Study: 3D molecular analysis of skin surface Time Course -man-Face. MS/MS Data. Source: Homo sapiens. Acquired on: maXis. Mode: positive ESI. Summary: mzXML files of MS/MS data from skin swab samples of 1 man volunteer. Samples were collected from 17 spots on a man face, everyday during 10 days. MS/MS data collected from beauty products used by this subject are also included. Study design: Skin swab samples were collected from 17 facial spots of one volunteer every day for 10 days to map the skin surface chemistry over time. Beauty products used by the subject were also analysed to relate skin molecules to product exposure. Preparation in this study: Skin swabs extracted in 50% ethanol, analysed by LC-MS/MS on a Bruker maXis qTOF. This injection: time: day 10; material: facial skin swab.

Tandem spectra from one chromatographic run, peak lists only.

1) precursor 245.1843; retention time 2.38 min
[129.103:20];
[148.061:19];
[180.124:23];
[187.087:22];
[199.178:20];
[227.177:22];
[228.116:20];
[229.209:21];
[240.972:20];
[245.187:100]

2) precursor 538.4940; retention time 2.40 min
[110.072:45];
[130.064:48];
[265.161:43];
[322.182:44];
[498.485:100];
[507.488:44];
[511.248:48];
[516.694:66];
[526.265:46];
[535.243:74]

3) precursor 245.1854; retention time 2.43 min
[132.102:32];
[153.132:19];
[160.862:16];
[197.127:25];
[198.132:16];
[199.060:16];
[200.177:16];
[228.137:18];
[229.113:16];
[245.188:100]

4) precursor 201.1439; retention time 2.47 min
[112.109:41];
[115.981:37];
[140.107:39];
[154.111:30];
[158.116:100];
[158.157:49];
[166.083:37];
[181.130:45];
[184.078:47];
[199.094:30]

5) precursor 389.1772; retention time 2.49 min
[120.068:26];
[127.087:32];
[170.047:26];
[176.076:27];
[240.137:30];
[251.159:30];
[362.143:34];
[372.876:28];
[382.149:25];
[389.177:100]

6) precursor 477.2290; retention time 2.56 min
[229.086:36];
[251.134:39];
[280.133:44];
[361.190:32];
[409.060:32];
[437.503:44];
[443.488:40];
[467.206:51];
[475.520:48];
[477.230:100]

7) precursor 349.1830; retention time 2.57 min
[122.023:15];
[144.076:19];
[160.136:22];
[211.133:15];
[232.181:18];
[234.129:17];
[331.045:16];
[331.190:18];
[347.196:17];
[349.183:100]

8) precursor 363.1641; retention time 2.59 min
[94.039:29];
[203.127:36];
[215.128:22];
[231.005:24];
[253.115:21];
[310.698:23];
[315.218:22];
[347.185:25];
[361.222:24];
[363.161:100]

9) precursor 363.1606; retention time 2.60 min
[181.186:25];
[217.147:24];
[220.040:24];
[230.135:22];
[247.144:25];
[265.158:24];
[300.214:28];
[305.165:22];
[333.676:23];
[363.165:100]

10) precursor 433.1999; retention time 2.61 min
[120.083:22];
[141.100:20];
[215.140:20];
[217.086:20];
[231.172:20];
[235.046:20];
[302.134:24];
[311.164:20];
[427.988:20];
[433.205:100]

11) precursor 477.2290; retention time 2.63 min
[120.087:18];
[199.114:16];
[262.197:17];
[280.179:15];
[302.196:15];
[326.282:15];
[371.229:17];
[461.887:16];
[468.260:17];
[477.228:100]

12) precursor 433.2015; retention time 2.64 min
[175.116:7];
[187.108:8];
[190.066:7];
[204.136:7];
[321.233:7];
[350.192:8];
[394.151:7];
[415.256:8];
[422.877:8];
[433.205:100]

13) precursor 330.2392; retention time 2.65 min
[136.077:75];
[169.132:38];
[171.150:59];
[174.135:35];
[199.143:100];
[201.123:49];
[229.155:41];
[238.123:35];
[328.226:50];
[330.243:39]

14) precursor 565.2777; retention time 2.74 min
[174.059:19];
[183.080:18];
[283.152:24];
[390.135:20];
[507.591:18];
[521.219:18];
[537.276:23];
[552.276:19];
[559.884:20];
[565.281:100]

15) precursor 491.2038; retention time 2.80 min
[116.067:66];
[206.117:62];
[245.177:64];
[385.710:68];
[421.798:75];
[454.254:100];
[457.726:58];
[467.520:64];
[482.253:62];
[484.568:70]

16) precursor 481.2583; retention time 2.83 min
[136.102:11];
[264.203:11];
[296.865:11];
[422.219:12];
[442.257:13];
[455.740:12];
[457.918:13];
[473.019:11];
[479.236:28];
[481.261:100]

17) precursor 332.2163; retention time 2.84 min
[160.134:43];
[164.056:41];
[182.975:42];
[185.186:38];
[201.129:58];
[219.133:100];
[245.188:37];
[261.846:42];
[305.096:36];
[326.185:54]

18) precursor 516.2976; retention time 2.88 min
[132.108:25];
[386.679:29];
[403.276:32];
[419.218:27];
[440.693:29];
[487.235:33];
[489.205:31];
[499.270:100];
[514.032:32];
[516.297:37]

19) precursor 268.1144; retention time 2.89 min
[97.064:57];
[111.053:61];
[121.097:66];
[208.102:57];
[221.077:58];
[228.149:64];
[247.025:57];
[249.127:93];
[251.152:66];
[268.115:100]

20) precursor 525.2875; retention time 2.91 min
[135.080:17];
[194.121:16];
[243.146:17];
[412.270:17];
[414.265:17];
[446.204:18];
[462.045:20];
[467.886:16];
[523.277:30];
[525.288:100]

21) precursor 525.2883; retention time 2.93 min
[136.079:6];
[217.086:6];
[472.824:6];
[496.532:6];
[496.598:6];
[522.259:19];
[522.527:7];
[523.271:10];
[523.773:8];
[525.287:100]

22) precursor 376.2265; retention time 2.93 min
[158.967:34];
[217.134:100];
[218.146:42];
[243.132:53];
[245.130:51];
[261.158:38];
[310.214:39];
[358.253:53];
[373.242:36];
[376.229:55]

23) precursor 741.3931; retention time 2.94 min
[201.008:51];
[436.284:44];
[449.106:54];
[491.153:47];
[537.696:47];
[553.652:44];
[693.098:57];
[738.314:51];
[738.579:44];
[741.386:100]

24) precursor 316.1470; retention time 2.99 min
[107.055:10];
[120.078:18];
[127.087:10];
[130.062:9];
[156.081:12];
[159.087:12];
[166.081:9];
[191.108:11];
[301.151:18];
[316.151:100]

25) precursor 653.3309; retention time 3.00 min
[213.116:8];
[585.800:7];
[596.626:8];
[603.754:8];
[613.200:7];
[613.338:8];
[621.701:11];
[632.912:9];
[651.336:7];
[653.332:100]

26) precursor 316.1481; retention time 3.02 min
[111.074:4];
[117.062:4];
[130.066:4];
[149.058:4];
[256.830:4];
[282.081:4];
[300.959:4];
[301.148:11];
[314.152:6];
[316.150:100]

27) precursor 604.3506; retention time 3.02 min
[118.980:17];
[120.079:16];
[233.149:17];
[240.117:18];
[298.231:17];
[514.556:17];
[584.698:16];
[587.328:65];
[588.334:41];
[604.355:100]

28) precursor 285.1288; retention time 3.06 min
[97.102:92];
[123.083:92];
[130.069:90];
[131.010:100];
[187.122:71];
[240.228:96];
[271.325:79];
[275.108:75];
[283.148:98];
[283.262:73]

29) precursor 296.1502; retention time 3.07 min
[121.102:14];
[141.020:12];
[151.075:15];
[156.024:13];
[223.068:15];
[251.241:12];
[257.252:25];
[278.207:14];
[279.136:13];
[296.151:100]

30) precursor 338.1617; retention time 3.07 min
[120.078:5];
[166.089:4];
[177.106:10];
[218.105:5];
[228.057:4];
[250.116:4];
[289.697:4];
[333.298:5];
[336.188:9];
[338.163:100]
